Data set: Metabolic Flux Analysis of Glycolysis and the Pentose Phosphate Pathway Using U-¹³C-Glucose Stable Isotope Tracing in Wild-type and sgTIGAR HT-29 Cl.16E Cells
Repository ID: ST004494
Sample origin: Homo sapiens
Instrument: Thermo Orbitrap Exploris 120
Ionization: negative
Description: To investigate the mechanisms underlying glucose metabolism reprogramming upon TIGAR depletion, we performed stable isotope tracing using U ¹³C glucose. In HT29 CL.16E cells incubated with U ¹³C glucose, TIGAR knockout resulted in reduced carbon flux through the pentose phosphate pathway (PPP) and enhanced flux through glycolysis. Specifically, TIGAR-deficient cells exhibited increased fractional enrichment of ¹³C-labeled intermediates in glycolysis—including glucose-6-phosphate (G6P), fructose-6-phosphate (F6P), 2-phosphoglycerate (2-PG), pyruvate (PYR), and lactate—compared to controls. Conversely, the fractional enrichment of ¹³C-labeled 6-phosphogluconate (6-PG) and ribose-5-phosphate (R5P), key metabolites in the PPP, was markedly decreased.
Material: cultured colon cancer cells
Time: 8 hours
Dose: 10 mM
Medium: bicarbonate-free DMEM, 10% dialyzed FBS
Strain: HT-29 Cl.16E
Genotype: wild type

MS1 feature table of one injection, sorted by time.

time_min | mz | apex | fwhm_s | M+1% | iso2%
2.85 | 298.0296 | 7.0e5 | 2 | - | -
2.85 | 91.0505 | 6.3e5 | 4 | - | -
2.85 | 246.9781 | 6.0e5 | 6 | - | -
2.85 | 87.0088 | 5.8e5 | 5 | - | -
2.85 | 94.0387 | 5.6e5 | 5 | - | -
2.85 | 135.0678 | 5.3e5 | 5 | - | -
2.85 | 221.0123 | 5.3e5 | 4 | - | -
2.85 | 315.1246 | 5.1e5 | 2 | - | -
2.85 | 281.0990 | 5.0e5 | 3 | - | -
2.85 | 112.0517 | 4.8e5 | 8 | - | -
2.85 | 177.0121 | 4.6e5 | 5 | - | -
2.85 | 74.0239 | 3.8e5 | 5 | - | -
2.85 | 243.9681 | 3.3e5 | 5 | - | -
2.85 | 173.9626 | 3.3e5 | 5 | - | -
2.85 | 320.0117 | 3.1e5 | 1 | - | -
2.85 | 445.1407 | 3.0e5 | 2 | - | -
2.85 | 227.0325 | 2.5e5 | 4 | - | -
2.85 | 176.9726 | 2.3e5 | 5 | - | -
2.85 | 249.9882 | 2.2e5 | 5 | - | -
2.85 | 114.0245 | 2.0e5 | 4 | - | -
2.85 | 330.1171 | 2.0e6 | 4 | 19 | -
2.85 | 316.1209 | 1.7e6 | 3 | 14 | -
2.85 | 459.1960 | 1.5e6 | 2 | 19 | -
2.85 | 207.0582 | 1.1e6 | 5 | - | -
2.85 | 318.0287 | 1.1e6 | 3 | - | -
2.85 | 300.1065 | 8.6e5 | 4 | - | -
2.85 | 201.0710 | 5.6e5 | 3 | 21 | 25
2.85 | 318.1346 | 3.3e5 | 2 | - | -
2.85 | 244.0997 | 3.1e5 | 3 | - | -
2.85 | 445.1997 | 2.9e5 | 2 | - | -
2.85 | 322.0884 | 2.5e5 | 3 | - | -
2.85 | 700.2884 | 2.2e5 | 2 | - | -
2.85 | 322.0094 | 2.0e5 | 2 | - | -
2.85 | 333.1271 | 1.5e6 | 4 | 13 | -
2.85 | 71.0139 | 7.3e5 | 5 | - | -
2.85 | 226.0892 | 5.5e5 | 3 | - | -
2.85 | 130.0510 | 2.8e5 | 5 | - | -
2.85 | 99.9258 | 2.6e5 | 5 | - | -
2.85 | 225.0928 | 2.1e5 | 2 | - | -
2.85 | 415.1301 | 2.0e5 | 3 | - | -
2.85 | 481.1778 | 1.9e5 | 2 | - | -
2.86 | 224.0223 | 7.0e5 | 3 | - | -
2.86 | 118.0308 | 4.8e5 | 5 | - | -
2.86 | 90.0188 | 4.8e5 | 5 | - | -
2.86 | 219.1005 | 4.3e5 | 2 | - | -
2.86 | 278.0592 | 3.4e5 | 3 | - | -
2.86 | 275.0209 | 2.3e5 | 3 | - | -
2.86 | 322.0771 | 2.0e5 | 4 | - | -
2.86 | 134.0472 | 2.6e5 | 58 | - | -
2.86 | 247.0136 | 1.9e5 | 8 | - | -
2.87 | 412.1201 | 1.9e5 | 3 | - | -
2.88 | 171.0275 | 6.6e5 | 6 | - | -
2.89 | 174.0375 | 5.2e5 | 6 | - | -
2.89 | 146.9831 | 2.0e5 | 9 | - | -
2.90 | 254.0394 | 2.2e5 | 4 | - | -
2.90 | 169.0619 | 1.9e5 | 4 | - | -
2.91 | 174.0020 | 4.6e5 | 3 | - | -
2.91 | 119.9470 | 3.6e5 | 5 | - | -
2.92 | 143.9915 | 3.3e5 | 3 | - | -
2.92 | 277.0736 | 5.6e5 | 8 | - | -
2.93 | 189.0557 | 6.0e5 | 2 | - | -
2.93 | 168.9894 | 4.3e5 | 9 | - | -
2.93 | 119.9470 | 3.5e5 | 1 | - | -
2.93 | 201.0255 | 8.8e5 | 2 | - | -
2.94 | 112.0517 | 3.2e5 | 2 | - | -
2.94 | 179.0561 | 9.8e5 | 3 | 7 | -
2.94 | 280.0837 | 3.7e5 | 7 | - | -
2.94 | 103.0401 | 2.9e5 | 2 | - | -
2.95 | 367.1053 | 1.1e6 | 4 | 12 | 3
2.95 | 71.0139 | 4.3e5 | 2 | - | -
2.95 | 143.9915 | 4.1e5 | 2 | - | -
2.95 | 73.0295 | 3.4e5 | 4 | - | -
2.95 | 185.0762 | 2.6e5 | 2 | - | -
2.95 | 215.0328 | 1.3e6 | 6 | - | -
2.95 | 366.1089 | 2.6e5 | 4 | 17 | 48
2.96 | 373.1254 | 5.4e5 | 4 | 9 | -
2.96 | 179.0561 | 1.0e6 | 4 | - | -
2.96 | 217.0298 | 4.4e5 | 6 | 7 | -
2.96 | 221.0529 | 4.2e5 | 5 | - | -
2.96 | 116.9725 | 2.4e5 | 5 | - | -
2.96 | 113.0245 | 2.3e5 | 6 | - | -
2.97 | 112.0517 | 3.3e5 | 4 | - | -
2.97 | 185.0762 | 2.5e5 | 2 | - | -
2.97 | 71.0139 | 3.9e5 | 1 | - | -
2.98 | 119.9470 | 3.7e5 | 3 | - | -
2.99 | 387.0262 | 2.7e5 | 9 | - | -
2.99 | 85.0043 | 4.0e5 | 10 | - | -
2.99 | 90.0279 | 2.3e5 | 2 | - | -
3.00 | 143.9915 | 5.2e5 | 4 | - | -
3.00 | 223.0201 | 2.6e5 | 24 | - | -
3.00 | 305.0231 | 4.1e5 | 18 | 12 | -
3.02 | 116.9725 | 3.0e5 | 8 | - | -
3.02 | 201.0255 | 1.2e6 | 11 | - | -
3.03 | 143.9915 | 5.5e5 | 2 | - | -
3.03 | 234.9758 | 3.8e5 | 17 | - | -
3.03 | 85.0043 | 4.0e5 | 12 | - | -
3.03 | 112.0517 | 3.2e5 | 2 | - | -
3.03 | 164.0717 | 2.5e5 | 4 | - | -
3.05 | 217.0030 | 1.1e6 | 13 | - | -
3.06 | 112.0517 | 3.3e5 | 2 | - | -
3.06 | 168.9894 | 3.7e5 | 2 | - | -
3.07 | 143.9915 | 4.9e5 | 2 | - | -
3.08 | 258.0833 | 2.9e5 | 5 | 11 | 15
3.08 | 162.0682 | 3.1e5 | 2 | - | -
3.08 | 274.0609 | 2.7e5 | 5 | 15 | -
3.08 | 128.0354 | 2.5e5 | 14 | - | -
3.08 | 280.0779 | 2.0e5 | 5 | 16 | -
3.08 | 144.0666 | 1.9e5 | 2 | - | -
3.09 | 198.0748 | 1.9e6 | 4 | 8 | -
3.09 | 255.1327 | 9.1e5 | 4 | 9 | -
3.09 | 201.0493 | 5.6e5 | 5 | 6 | -
3.09 | 160.0615 | 3.8e5 | 2 | - | -
3.09 | 74.0248 | 3.0e5 | 6 | - | -
3.09 | 174.0303 | 2.7e5 | 5 | - | -
3.09 | 253.1446 | 2.0e5 | 6 | 16 | -
3.10 | 139.9846 | 4.0e5 | 3 | - | -
3.10 | 362.0809 | 3.3e5 | 6 | - | -
3.11 | 209.1547 | 3.5e5 | 6 | 18 | -
3.11 | 134.8947 | 3.3e5 | 8 | - | -
3.11 | 119.9470 | 3.7e5 | 1 | - | -
3.12 | 168.9893 | 3.6e5 | 1 | - | -
3.13 | 112.0517 | 3.4e5 | 4 | - | -
3.13 | 444.0840 | 2.4e5 | 6 | - | -
3.13 | 119.9470 | 4.4e5 | 2 | - | -
3.17 | 143.9915 | 5.2e5 | 4 | - | -
3.17 | 112.0517 | 3.6e5 | 3 | - | -
3.17 | 116.9725 | 3.2e5 | 2 | - | -
3.17 | 128.0353 | 2.0e5 | 4 | - | -
3.18 | 87.0451 | 6.4e5 | 1 | - | -
3.18 | 168.9894 | 4.5e5 | 3 | - | -
3.18 | 91.0586 | 1.8e6 | 1 | - | -
3.18 | 135.0484 | 4.4e5 | 2 | 6 | -
3.18 | 88.0485 | 4.1e5 | 1 | - | -
3.18 | 116.9725 | 3.6e5 | 2 | - | -
3.19 | 90.0552 | 1.7e6 | 2 | - | -
3.19 | 89.0518 | 1.1e6 | 2 | - | -
3.19 | 133.0417 | 1.9e5 | 2 | - | -
3.19 | 168.9893 | 4.6e5 | 1 | 5 | -
3.19 | 117.0751 | 2.6e5 | 7 | - | -
3.20 | 114.0561 | 1.6e6 | 1 | - | -
3.20 | 134.8947 | 5.0e5 | 6 | - | -
3.20 | 118.0694 | 1.9e5 | 1 | - | -
3.21 | 115.0594 | 2.8e5 | 1 | - | -
3.21 | 116.0628 | 1.4e6 | 1 | - | -
3.21 | 119.9470 | 6.0e5 | 4 | - | -
3.22 | 118.0695 | 1.2e6 | 1 | - | -
3.22 | 184.0324 | 7.7e5 | 1 | - | -
3.22 | 154.9474 | 6.4e5 | 1 | - | -
3.22 | 124.9840 | 6.2e5 | 1 | - | -
3.22 | 172.9579 | 4.6e5 | 1 | - | -
3.22 | 232.9247 | 3.5e5 | 1 | - | -
3.22 | 157.0134 | 2.7e5 | 1 | - | -
3.22 | 112.9856 | 2.1e5 | 6 | - | -
3.22 | 196.9943 | 2.1e5 | 1 | - | -
3.22 | 196.0591 | 8.3e5 | 1 | - | -
3.22 | 143.9915 | 4.7e5 | 5 | - | -
3.22 | 199.0336 | 2.2e5 | 2 | 14 | -
3.23 | 168.9894 | 4.4e5 | 5 | - | -
3.23 | 360.0652 | 2.0e5 | 6 | - | -
3.24 | 128.0353 | 2.5e5 | 2 | 9 | -
3.25 | 196.0591 | 1.1e6 | 2 | - | -
3.26 | 199.0336 | 2.6e5 | 5 | - | -
3.26 | 209.0238 | 1.9e5 | 2 | - | -
3.27 | 198.0658 | 4.7e5 | 4 | - | -
3.27 | 196.0591 | 1.2e6 | 3 | 10 | -
3.27 | 251.1013 | 2.6e5 | 5 | 19 | -
3.27 | 253.1081 | 1.9e5 | 5 | - | -
3.28 | 201.0255 | 1.1e6 | 5 | - | -
3.28 | 130.0874 | 1.1e6 | 2 | - | -
3.28 | 119.0350 | 5.1e5 | 2 | - | -
3.28 | 256.0677 | 2.5e5 | 5 | 13 | -
3.28 | 200.0725 | 2.3e5 | 5 | - | -
3.28 | 121.0295 | 2.7e5 | 2 | - | -
3.29 | 134.8947 | 2.9e5 | 5 | - | -
3.29 | 128.0353 | 2.6e5 | 3 | - | -
3.29 | 165.0193 | 2.1e5 | 3 | 12 | -
3.29 | 198.0658 | 3.4e5 | 1 | - | -
3.30 | 117.0662 | 1.6e6 | 2 | - | -
3.30 | 121.0295 | 2.5e5 | 2 | - | -
3.30 | 329.0942 | 1.8e5 | 4 | 15 | -
3.31 | 130.0874 | 1.1e6 | 4 | - | -
3.31 | 143.9915 | 3.8e5 | 4 | - | -
3.31 | 119.9470 | 3.5e5 | 2 | - | -
3.31 | 217.0030 | 1.0e6 | 14 | - | -
3.32 | 202.0485 | 9.8e5 | 1 | - | -
3.32 | 181.0718 | 7.5e5 | 1 | - | -
3.33 | 116.0628 | 1.4e6 | 2 | - | -
3.33 | 201.0255 | 1.3e6 | 9 | - | -
3.33 | 189.0404 | 1.0e6 | 2 | 8 | -
3.33 | 235.9737 | 3.6e5 | 13 | 7 | -
3.33 | 129.0194 | 2.6e5 | 2 | - | -
3.33 | 189.0405 | 1.0e6 | 2 | 8 | -
3.33 | 117.0661 | 4.4e5 | 4 | - | -
3.34 | 85.0043 | 8.7e5 | 2 | - | -
3.34 | 350.1188 | 3.6e5 | 3 | 9 | -
3.35 | 262.0697 | 1.9e6 | 5 | 12 | -
3.35 | 116.9286 | 8.2e5 | 32 | - | -
3.35 | 202.0485 | 1.5e6 | 2 | 12 | -
3.35 | 112.0517 | 4.6e5 | 15 | - | -
3.35 | 218.0225 | 3.6e5 | 5 | - | -
